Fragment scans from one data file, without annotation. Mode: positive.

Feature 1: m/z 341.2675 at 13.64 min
mass/charge,Relative intensity
228.126,30
239.089,67
301.092,52
324.162,68
341.265,151
341.268,1000
341.271,517

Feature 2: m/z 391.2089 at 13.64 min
mass/charge,Relative intensity
103.986,68
246.088,84
255.058,79
255.061,34
273.109,108
276.120,86
309.135,53
317.124,75
323.050,80
323.056,60
391.204,164
391.207,402
391.210,611
391.214,1000

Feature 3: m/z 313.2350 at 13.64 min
mass/charge,Relative intensity
245.024,22
271.094,52
313.233,207
313.236,956
313.239,1000

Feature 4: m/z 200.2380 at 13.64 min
mass/charge,Relative intensity
116.142,7
116.144,50
116.146,57
116.147,9
200.238,351
200.241,1000

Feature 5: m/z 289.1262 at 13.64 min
mass/charge,Relative intensity
288.152,73
289.124,143
289.126,1000
289.129,601
289.132,344
289.134,188

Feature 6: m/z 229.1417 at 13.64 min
mass/charge,Relative intensity
229.142,901
229.144,193
229.147,1000

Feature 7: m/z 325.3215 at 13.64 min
mass/charge,Relative intensity
95.088,416
125.137,306
282.318,100
282.320,120
308.297,239
308.300,368
325.318,1000
325.324,230

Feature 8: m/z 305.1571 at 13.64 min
mass/charge,Relative intensity
204.989,20
261.116,31
273.096,38
273.138,33
305.156,175
305.159,1000
305.161,728

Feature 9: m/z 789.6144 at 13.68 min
mass/charge,Relative intensity
128.146,148
129.106,174
130.157,211
130.161,1000
131.165,120
183.121,148
421.233,146
443.340,59
551.243,31
721.575,59
787.598,143
789.617,730

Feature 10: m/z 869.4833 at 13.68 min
mass/charge,Relative intensity
133.087,133
133.089,358
186.081,96
197.120,111
340.906,93
797.514,115
833.570,93
864.507,107
865.538,86
866.529,85
867.460,89
867.534,98
869.471,278
869.476,226
869.481,285
869.485,364
869.490,1000
869.495,299

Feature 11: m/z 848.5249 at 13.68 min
mass/charge,Relative intensity
105.070,1000
105.074,478
121.068,164
149.061,202
313.183,332
664.416,224
713.443,146
721.464,179
761.588,90
761.592,351
762.583,146
762.587,231
781.423,86
848.514,86
848.523,306

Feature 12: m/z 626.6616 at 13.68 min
mass/charge,Relative intensity
97.099,86
534.593,32
626.655,202
626.659,295
626.663,1000
626.667,406

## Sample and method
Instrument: timsTOF fleX
Sample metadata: method: timsTOF fleX; run type: blank
Study: TIMSCONVERT Raw Data LC-TIMS-MS/MS MALDI-TIMS-qTOF-DD MAALDI-TIMS-qTOF-IMS
